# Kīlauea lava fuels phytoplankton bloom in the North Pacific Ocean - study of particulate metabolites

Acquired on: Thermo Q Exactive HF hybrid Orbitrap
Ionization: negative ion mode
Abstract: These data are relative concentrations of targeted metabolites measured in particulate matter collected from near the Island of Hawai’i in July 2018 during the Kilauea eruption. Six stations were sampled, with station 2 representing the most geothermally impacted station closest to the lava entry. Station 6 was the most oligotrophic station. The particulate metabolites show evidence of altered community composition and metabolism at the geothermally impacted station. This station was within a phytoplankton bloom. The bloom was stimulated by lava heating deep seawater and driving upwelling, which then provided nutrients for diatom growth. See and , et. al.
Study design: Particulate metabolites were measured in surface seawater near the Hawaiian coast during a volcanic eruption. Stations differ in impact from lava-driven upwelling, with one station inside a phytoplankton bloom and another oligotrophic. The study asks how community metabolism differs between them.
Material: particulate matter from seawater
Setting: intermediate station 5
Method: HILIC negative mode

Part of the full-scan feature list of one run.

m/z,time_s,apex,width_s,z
542.7689,505,1.0e5,7,-
61.0087,506,1.1e5,32,-
283.1303,507,2.3e5,17,-
556.7656,507,1.6e5,6,-
540.7709,507,1.5e5,10,-
554.7675,507,8.8e4,9,-
333.8607,507,7.9e4,11,-
227.6924,508,1.5e5,24,-
413.7888,508,1.4e5,6,-
184.0069,508,1.3e5,34,-
415.7866,508,1.1e5,6,-
512.7395,509,9.6e4,6,-
318.7316,509,7.2e4,6,-
78.9044,510,1.1e5,10,-
61.0168,511,2.4e5,17,-
290.0071,511,2.2e5,31,-
278.7164,511,2.1e5,33,-
374.8689,511,1.5e5,30,-
280.7143,512,2.1e5,30,-
124.1209,512,1.5e5,24,-
219.8977,512,1.5e5,14,-
61.0062,512,1.4e5,26,-
348.7071,512,8.8e4,6,-
60.9666,513,2.0e5,9,-
80.9290,513,1.6e5,36,-
307.6777,513,1.5e5,56,-
60.9748,513,1.1e5,62,-
253.8838,513,2.2e5,46,-
60.9731,513,1.2e5,8,-
475.8255,513,1.0e5,13,-
356.8584,513,9.2e4,19,-
330.8619,514,3.3e5,47,-
376.8669,514,1.8e5,15,-
78.9307,515,1.3e5,38,-
358.8563,515,1.1e5,19,-
175.8708,515,9.7e4,12,-
138.0188,515,9.5e4,21,-
187.1082,515,9.4e4,7,-
178.8475,515,8.6e4,7,-
143.9197,515,8.2e4,10,-
214.0802,516,2.6e5,57,-
181.8416,516,1.5e5,47,-
228.0700,516,9.2e4,13,-
226.7608,517,3.3e5,28,-
176.8489,517,9.3e4,20,-
138.9064,519,1.4e5,33,-
219.8977,519,1.1e5,25,-
304.6806,520,2.5e5,54,-
292.0050,520,2.4e5,34,-
73.0283,520,1.4e5,41,-
115.0390,520,8.7e4,14,-
75.9934,521,3.2e5,44,-
177.8689,521,1.6e5,29,-
151.0253,521,9.0e4,9,-
80.9022,522,1.8e5,32,-
78.9047,523,1.7e5,24,-
81.1034,523,1.5e5,31,-
80.7285,523,1.4e5,9,-
79.0985,523,1.3e5,31,-
446.5589,524,3.1e5,22,-
449.5578,524,1.0e5,13,-
198.8246,525,1.2e5,27,-
196.0645,525,7.7e4,10,-
200.8226,526,2.3e5,34,-
444.5611,526,1.8e5,16,-
80.9295,526,1.4e5,21,-
136.9084,527,1.4e5,34,-
60.9727,527,1.3e5,45,-
318.7314,527,1.2e5,6,-
260.8115,528,1.5e5,39,-
202.8204,528,1.4e5,35,-
255.8818,529,2.3e5,45,-
258.8137,529,2.1e5,20,-
256.8157,529,1.0e5,18,-
178.8474,529,8.8e4,6,-
322.7274,529,2.5e5,31,-
450.5548,529,2.5e5,18,-
214.0811,529,2.4e5,21,-
60.9475,529,2.3e5,38,-
227.6886,529,1.4e5,36,-
301.8891,529,1.1e5,6,-
356.8583,529,8.3e4,7,-
324.7252,530,1.4e5,25,-
348.7068,530,1.3e5,22,-
308.6766,530,1.2e5,14,-
60.9667,530,1.0e5,14,-
382.6455,531,1.8e5,14,-
320.7295,532,2.1e5,26,-
139.0156,533,2.6e5,12,-
384.6431,533,1.9e5,9,-
61.0102,533,1.1e5,8,-
346.7088,533,8.5e4,22,-
109.0049,534,6.2e4,9,-
386.6412,535,1.6e5,13,-
61.0162,535,1.3e5,6,-
306.6784,536,1.7e5,56,-
302.6823,537,2.1e5,58,-
61.0115,537,9.4e4,6,-
117.0397,538,1.6e5,21,-
227.6918,538,1.4e5,28,-
